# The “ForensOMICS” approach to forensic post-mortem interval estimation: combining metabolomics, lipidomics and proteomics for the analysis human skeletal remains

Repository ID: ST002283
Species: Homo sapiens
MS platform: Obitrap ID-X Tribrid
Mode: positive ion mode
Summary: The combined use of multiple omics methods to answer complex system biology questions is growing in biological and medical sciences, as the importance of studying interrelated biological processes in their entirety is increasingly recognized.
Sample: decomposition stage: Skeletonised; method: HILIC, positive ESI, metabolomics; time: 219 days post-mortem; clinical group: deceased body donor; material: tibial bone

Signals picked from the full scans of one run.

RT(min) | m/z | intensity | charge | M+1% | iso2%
6.48 | 761.5474 | 5.9e4 | - | - | -
6.48 | 125.1069 | 5.4e4 | - | - | -
6.48 | 688.9349 | 5.4e4 | - | - | -
6.48 | 805.5735 | 5.3e4 | - | - | -
6.48 | 629.9714 | 4.9e4 | - | - | -
6.48 | 665.7958 | 4.9e4 | - | - | -
6.48 | 624.9559 | 4.8e4 | - | - | -
6.48 | 710.9487 | 4.8e4 | - | - | -
6.48 | 143.1175 | 4.7e4 | - | - | -
6.48 | 799.0010 | 4.7e4 | - | - | -
6.48 | 298.1853 | 4.6e4 | - | - | -
6.48 | 968.1638 | 4.5e4 | - | - | -
6.48 | 760.4621 | 4.5e4 | - | - | -
6.48 | 785.4913 | 4.4e4 | - | - | -
6.48 | 513.3198 | 4.3e4 | - | - | -
6.48 | 261.1304 | 4.2e4 | - | - | -
6.48 | 120.1015 | 4.1e4 | - | - | -
6.48 | 284.1777 | 4.1e4 | - | - | -
6.48 | 994.7491 | 3.9e4 | - | - | -
6.48 | 679.4324 | 3.7e4 | - | - | -
6.48 | 910.1226 | 3.6e4 | - | - | -
6.49 | 309.2377 | 3.4e4 | - | - | -
6.50 | 718.0238 | 6.2e4 | - | - | -
6.50 | 568.0292 | 5.7e4 | - | - | -
6.50 | 739.5352 | 5.3e4 | - | - | -
6.50 | 776.9876 | 4.9e4 | - | - | -
6.50 | 767.4860 | 4.6e4 | 2 | 112 | -
6.50 | 392.7486 | 4.4e4 | - | - | -
6.50 | 699.4395 | 4.0e4 | - | - | -
6.50 | 745.9743 | 3.5e4 | - | - | -
6.50 | 518.3159 | 3.1e4 | - | - | -
6.51 | 173.4623 | 2.3e5 | - | - | -
6.51 | 797.9977 | 1.9e5 | - | - | -
6.51 | 626.0621 | 1.9e5 | - | - | -
6.51 | 597.0458 | 1.4e5 | - | - | -
6.51 | 523.6687 | 1.2e5 | - | - | -
6.51 | 688.4339 | 1.2e5 | - | - | -
6.51 | 464.6331 | 1.2e5 | - | - | -
6.51 | 549.0611 | 1.0e5 | - | - | -
6.51 | 240.1799 | 8.2e4 | - | - | -
6.51 | 511.8281 | 8.1e4 | - | - | -
6.51 | 622.3948 | 8.0e4 | - | - | -
6.51 | 670.0883 | 6.7e4 | - | - | -
6.51 | 908.0627 | 6.3e4 | - | - | -
6.51 | 697.4390 | 6.2e4 | - | - | -
6.51 | 473.7987 | 5.5e4 | - | - | -
6.51 | 965.7153 | 5.1e4 | - | - | -
6.51 | 132.1016 | 4.2e4 | - | - | -
6.51 | 386.2382 | 3.4e4 | - | - | -
6.56 | 519.7761 | 7.3e4 | - | - | -
6.56 | 641.0717 | 6.5e4 | - | - | -
6.56 | 513.8219 | 5.9e4 | - | - | -
6.56 | 666.1297 | 5.2e4 | - | - | -
6.56 | 583.7431 | 5.2e4 | - | - | -
6.56 | 490.8193 | 5.1e4 | - | - | -
6.56 | 430.2643 | 5.1e4 | - | - | -
6.56 | 430.7933 | 5.1e4 | - | - | -
6.56 | 114.0659 | 4.3e4 | - | - | -
6.56 | 443.3403 | 4.0e4 | - | - | -
6.56 | 277.1903 | 3.9e4 | - | - | -
6.56 | 186.2212 | 3.6e4 | - | - | -
6.57 | 548.3924 | 2.5e5 | - | - | -
6.57 | 611.3867 | 2.4e5 | - | - | -
6.57 | 625.7274 | 1.8e5 | - | - | -
6.57 | 511.3264 | 1.5e5 | - | - | -
6.57 | 655.4131 | 1.5e5 | - | - | -
6.57 | 464.2987 | 1.4e5 | - | - | -
6.57 | 192.1378 | 1.3e5 | - | - | -
6.57 | 798.4994 | 1.2e5 | - | - | -
6.57 | 611.7208 | 1.2e5 | - | - | -
6.57 | 644.4079 | 1.1e5 | - | - | -
6.57 | 160.1077 | 1.0e5 | - | - | -
6.57 | 800.5598 | 9.9e4 | - | - | -
6.57 | 179.1174 | 8.1e4 | - | - | -
6.57 | 669.7538 | 7.1e4 | - | - | -
6.57 | 974.1030 | 6.5e4 | - | - | -
6.57 | 952.0897 | 6.2e4 | - | - | -
6.57 | 886.5512 | 5.9e4 | - | - | -
6.57 | 614.4825 | 5.8e4 | - | - | -
6.57 | 695.5092 | 5.2e4 | - | - | -
6.57 | 245.1602 | 5.2e4 | - | - | -
6.57 | 745.5855 | 4.6e4 | - | - | -
6.57 | 524.0033 | 4.5e4 | - | - | -
6.57 | 833.6374 | 4.5e4 | - | - | -
6.57 | 789.6111 | 3.9e4 | - | - | -
6.57 | 103.9553 | 3.7e4 | - | - | -
6.57 | 641.4058 | 3.7e4 | - | - | -
6.57 | 597.5117 | 3.7e4 | - | - | -
6.57 | 699.1054 | 3.6e4 | - | - | -
6.57 | 592.3898 | 3.6e4 | - | - | -
6.58 | 130.1628 | 3.9e4 | - | - | -
6.59 | 740.0366 | 5.0e4 | - | - | -
6.59 | 783.5604 | 4.0e4 | - | - | -
6.59 | 481.2613 | 3.9e4 | - | - | -
6.59 | 745.4728 | 3.2e4 | - | - | -
6.60 | 666.9228 | 3.9e4 | - | - | -
6.61 | 597.3799 | 4.0e4 | - | - | -
6.64 | 514.3895 | 4.0e4 | - | - | -
6.65 | 493.2287 | 2.2e5 | 1 | 27 | -
6.65 | 173.4606 | 1.7e5 | - | - | -
6.65 | 655.0788 | 1.1e5 | - | - | -
6.65 | 437.2353 | 3.8e4 | - | - | -
6.65 | 562.3417 | 3.7e4 | - | - | -
6.65 | 446.2592 | 3.4e4 | - | - | -
6.65 | 196.1256 | 3.3e4 | - | - | -
6.65 | 146.1002 | 3.1e4 | - | - | -
6.66 | 518.3161 | 3.9e4 | - | - | -
6.67 | 735.0206 | 4.2e4 | - | - | -
6.67 | 741.4660 | 3.9e4 | - | - | -
6.68 | 629.4696 | 7.0e4 | 2 | 41 | -
6.68 | 479.6430 | 5.9e4 | - | - | -
6.68 | 921.6895 | 3.6e4 | - | - | -
6.68 | 779.0473 | 3.3e4 | - | - | -
6.69 | 155.0812 | 8.3e4 | - | - | -
6.69 | 626.3964 | 7.8e4 | - | - | -
6.69 | 553.3537 | 5.2e4 | - | - | -
6.69 | 554.3925 | 4.7e4 | - | - | -
6.69 | 158.1172 | 4.0e4 | - | - | -
6.69 | 848.5152 | 4.0e4 | - | - | -
6.69 | 328.2660 | 3.9e4 | - | - | -
6.69 | 183.1124 | 3.9e4 | - | - | -
6.69 | 344.1450 | 3.8e4 | - | - | -
6.69 | 152.0896 | 3.8e4 | - | - | -
6.69 | 589.7592 | 3.7e4 | - | - | -
6.69 | 225.1228 | 3.3e4 | - | - | -
6.69 | 784.0626 | 3.3e4 | - | - | -
6.69 | 727.5254 | 3.3e4 | - | - | -
6.70 | 156.1128 | 4.6e4 | - | - | -
6.70 | 149.0230 | 3.5e4 | - | - | -
6.71 | 401.7633 | 4.6e4 | - | - | -
6.71 | 392.7488 | 4.5e4 | - | - | -
6.73 | 370.7355 | 4.8e4 | - | - | -
6.73 | 650.3953 | 4.4e4 | - | - | -
6.73 | 666.4675 | 4.4e4 | - | - | -
6.73 | 157.0968 | 4.2e4 | - | - | -
6.73 | 534.3109 | 3.3e4 | - | - | -
6.73 | 701.4462 | 3.3e4 | - | - | -
6.73 | 679.4339 | 3.2e4 | - | - | -
6.73 | 602.9434 | 3.2e4 | - | - | -
6.73 | 627.4346 | 3.2e4 | - | - | -
6.74 | 125.1070 | 3.4e4 | - | - | -
6.75 | 173.4611 | 1.6e5 | - | - | -
6.75 | 887.6083 | 8.2e4 | - | - | -
6.75 | 548.3631 | 7.1e4 | - | - | -
6.75 | 722.5087 | 6.6e4 | - | - | -
6.75 | 696.0101 | 6.1e4 | - | - | -
6.75 | 474.2903 | 5.9e4 | - | - | -
6.75 | 130.1618 | 5.1e4 | - | - | -
6.75 | 762.0496 | 5.1e4 | - | - | -
6.75 | 612.4254 | 5.0e4 | - | - | -
6.75 | 199.1073 | 4.8e4 | - | - | -
6.75 | 550.9194 | 4.7e4 | - | - | -
6.75 | 655.7480 | 4.5e4 | - | - | -
6.75 | 767.4853 | 4.3e4 | - | - | -
6.75 | 713.0084 | 4.3e4 | - | - | -
6.75 | 902.6273 | 4.1e4 | - | - | -
6.75 | 510.4353 | 3.9e4 | - | - | -
6.75 | 556.3560 | 3.7e4 | - | - | -
6.75 | 563.4301 | 3.7e4 | - | - | -
6.75 | 745.4743 | 3.6e4 | - | - | -
6.75 | 430.7936 | 3.5e4 | - | - | -
6.75 | 284.1779 | 3.4e4 | - | - | -
6.75 | 872.5430 | 3.4e4 | - | - | -
6.78 | 607.9587 | 3.7e4 | - | - | -
6.78 | 469.8619 | 3.3e4 | - | - | -
6.82 | 154.1083 | 9.2e4 | - | - | -
6.82 | 637.1139 | 3.9e4 | - | - | -
6.84 | 611.7209 | 6.3e4 | - | - | -
6.84 | 221.0915 | 5.1e4 | - | - | -
6.85 | 597.7499 | 6.0e4 | - | - | -
6.85 | 665.7958 | 3.8e4 | 3 | 101 | -
6.85 | 716.4356 | 3.1e4 | - | - | -
6.87 | 583.4091 | 5.5e4 | - | - | -
6.87 | 767.4857 | 4.1e4 | - | - | -
6.87 | 562.3415 | 3.5e4 | - | - | -
6.87 | 627.1007 | 3.2e4 | - | - | -
6.88 | 466.4096 | 4.3e4 | - | - | -
6.88 | 723.4591 | 3.3e4 | - | - | -
6.89 | 232.1287 | 4.6e4 | - | - | -
6.90 | 437.2353 | 4.0e4 | - | - | -
6.90 | 757.0343 | 3.9e4 | - | - | -
6.90 | 518.3161 | 3.6e4 | - | - | -
6.91 | 146.1172 | 1.4e5 | - | - | -
6.91 | 460.3114 | 1.1e5 | - | - | -
6.91 | 784.4886 | 9.4e4 | - | - | -
6.91 | 695.5086 | 9.3e4 | - | - | -
6.91 | 504.3373 | 7.5e4 | - | - | -
6.91 | 739.5348 | 5.5e4 | - | - | -
6.91 | 848.5146 | 5.0e4 | - | - | -
6.91 | 805.5731 | 4.5e4 | - | - | -
6.91 | 888.1106 | 4.1e4 | - | - | -
6.91 | 585.9452 | 4.1e4 | - | - | -
6.91 | 636.4145 | 4.0e4 | - | - | -
6.91 | 584.4725 | 3.9e4 | - | - | -
6.91 | 510.4355 | 3.7e4 | - | - | -
6.91 | 762.0499 | 3.7e4 | - | - | -
6.91 | 538.6789 | 3.7e4 | - | - | -
6.91 | 392.3736 | 3.6e4 | - | - | -
6.91 | 464.9681 | 3.5e4 | - | - | -
6.91 | 496.3031 | 3.4e4 | - | - | -
